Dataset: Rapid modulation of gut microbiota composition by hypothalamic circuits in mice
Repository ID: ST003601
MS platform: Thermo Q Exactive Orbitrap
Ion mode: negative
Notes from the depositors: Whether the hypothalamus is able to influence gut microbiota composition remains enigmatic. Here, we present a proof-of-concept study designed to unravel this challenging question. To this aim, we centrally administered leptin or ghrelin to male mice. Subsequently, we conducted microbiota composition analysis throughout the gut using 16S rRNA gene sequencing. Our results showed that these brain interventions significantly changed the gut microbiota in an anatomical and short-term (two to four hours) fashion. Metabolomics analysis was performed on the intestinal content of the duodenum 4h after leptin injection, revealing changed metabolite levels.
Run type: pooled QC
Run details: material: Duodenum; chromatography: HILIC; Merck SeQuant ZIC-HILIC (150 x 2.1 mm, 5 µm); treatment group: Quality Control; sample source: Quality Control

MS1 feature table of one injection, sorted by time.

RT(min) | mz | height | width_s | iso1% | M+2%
9.58 | 248.922 | 2.4e5 | 29 | - | -
9.58 | 84.952 | 2.4e5 | 42 | - | -
9.58 | 228.000 | 2.1e5 | 58 | - | -
9.58 | 146.083 | 1.6e5 | 13 | - | -
9.58 | 414.236 | 1.6e5 | 23 | - | -
9.58 | 130.931 | 1.2e5 | 51 | - | -
9.58 | 197.023 | 1.0e5 | 49 | - | -
9.58 | 84.010 | 9.1e4 | 48 | - | -
9.58 | 72.993 | 8.1e4 | 131 | - | -
9.58 | 336.156 | 7.9e4 | 19 | - | -
9.58 | 100.005 | 5.9e4 | 61 | - | -
9.58 | 124.016 | 3.3e4 | 16 | - | -
9.63 | 245.114 | 5.5e5 | 19 | - | -
9.63 | 130.959 | 5.3e5 | 29 | - | -
9.63 | 210.932 | 5.2e5 | 13 | - | -
9.63 | 316.151 | 5.1e5 | 13 | - | -
9.63 | 385.209 | 4.9e5 | 16 | - | -
9.63 | 254.015 | 4.5e5 | 29 | - | -
9.63 | 290.118 | 3.5e5 | 20 | - | -
9.63 | 444.246 | 2.2e5 | 23 | - | -
9.63 | 642.348 | 2.1e5 | 13 | - | -
9.63 | 344.183 | 1.9e5 | 13 | - | -
9.63 | 326.095 | 1.7e5 | 16 | - | -
9.63 | 102.958 | 1.3e5 | 36 | - | -
9.63 | 170.872 | 1.1e5 | 13 | - | -
9.63 | 480.222 | 9.7e4 | 19 | - | -
9.63 | 122.087 | 9.4e4 | 23 | - | -
9.63 | 178.978 | 9.0e4 | 71 | - | -
9.63 | 142.983 | 8.3e4 | 42 | - | -
9.63 | 172.869 | 8.3e4 | 23 | - | -
9.63 | 88.005 | 7.1e4 | 134 | - | -
9.63 | 529.298 | 7.1e4 | 32 | - | -
9.63 | 501.268 | 6.6e4 | 29 | - | -
9.63 | 183.005 | 6.5e4 | 48 | - | -
9.63 | 118.905 | 6.4e4 | 77 | - | -
9.63 | 126.882 | 5.3e4 | 16 | - | -
9.63 | 119.948 | 4.6e4 | 20 | - | -
9.63 | 69.009 | 4.2e4 | 54 | - | -
9.63 | 91.022 | 3.7e4 | 16 | - | -
9.68 | 357.215 | 3.3e5 | 16 | - | -
9.68 | 314.172 | 2.4e5 | 13 | - | -
9.68 | 350.149 | 9.1e4 | 26 | - | -
9.68 | 255.058 | 7.8e4 | 13 | - | -
9.68 | 296.120 | 7.7e4 | 16 | - | -
9.68 | 183.000 | 6.5e4 | 23 | - | -
9.68 | 297.614 | 6.2e4 | 23 | - | -
9.68 | 122.977 | 5.3e4 | 67 | - | -
9.68 | 159.973 | 4.7e4 | 23 | - | -
9.68 | 107.995 | 4.7e4 | 70 | - | -
9.74 | 150.024 | 6.8e5 | 13 | - | -
9.74 | 219.081 | 5.9e5 | 19 | - | -
9.74 | 334.144 | 5.5e5 | 13 | - | -
9.74 | 253.096 | 5.2e5 | 13 | - | -
9.74 | 68.996 | 4.6e5 | 48 | - | -
9.74 | 488.272 | 2.5e5 | 13 | - | -
9.74 | 294.123 | 2.4e5 | 16 | - | -
9.74 | 470.262 | 2.2e5 | 13 | - | -
9.74 | 395.170 | 2.1e5 | 13 | - | -
9.74 | 595.244 | 1.8e5 | 16 | - | -
9.74 | 512.268 | 1.7e5 | 32 | - | -
9.74 | 182.982 | 1.4e5 | 61 | - | -
9.74 | 185.866 | 1.2e5 | 39 | - | -
9.74 | 393.191 | 1.1e5 | 13 | - | -
9.74 | 146.940 | 1.1e5 | 42 | - | -
9.74 | 280.115 | 8.3e4 | 16 | - | -
9.74 | 138.021 | 7.3e4 | 96 | - | -
9.74 | 237.062 | 3.5e4 | 32 | - | -
9.79 | 545.293 | 3.2e5 | 16 | - | -
9.79 | 463.186 | 2.6e5 | 13 | - | -
9.79 | 368.160 | 1.7e5 | 10 | - | -
9.79 | 161.877 | 1.6e5 | 23 | - | -
9.79 | 313.053 | 1.3e5 | 16 | - | -
9.79 | 456.246 | 1.1e5 | 23 | - | -
9.79 | 245.947 | 9.4e4 | 74 | - | -
9.79 | 326.130 | 7.4e4 | 57 | - | -
9.84 | 330.167 | 4.4e5 | 32 | - | -
9.84 | 397.183 | 3.4e5 | 13 | - | -
9.84 | 585.289 | 3.3e5 | 13 | - | -
9.84 | 292.130 | 2.6e5 | 10 | - | -
9.84 | 445.230 | 2.3e5 | 13 | - | -
9.84 | 263.017 | 2.2e5 | 13 | - | -
9.84 | 341.183 | 2.1e5 | 16 | - | -
9.84 | 80.966 | 2.0e5 | 19 | - | -
9.84 | 135.972 | 1.8e5 | 51 | - | -
9.84 | 133.020 | 1.7e5 | 32 | - | -
9.84 | 474.257 | 8.4e4 | 38 | - | -
9.84 | 93.010 | 7.3e4 | 32 | - | -
9.84 | 428.251 | 6.8e4 | 35 | - | -
9.84 | 125.930 | 5.3e4 | 48 | - | -
9.84 | 135.022 | 4.0e4 | 35 | - | -
9.90 | 131.036 | 6.3e5 | 13 | - | -
9.90 | 87.009 | 5.2e5 | 89 | - | -
9.90 | 149.047 | 5.1e5 | 16 | - | -
9.90 | 135.020 | 3.8e5 | 77 | - | -
9.90 | 370.157 | 3.2e5 | 10 | - | -
9.90 | 269.088 | 2.0e5 | 26 | - | -
9.90 | 85.030 | 1.7e5 | 16 | - | -
9.90 | 417.235 | 1.5e5 | 13 | - | -
9.90 | 405.180 | 1.4e5 | 19 | - | -
9.90 | 125.026 | 1.4e5 | 16 | - | -
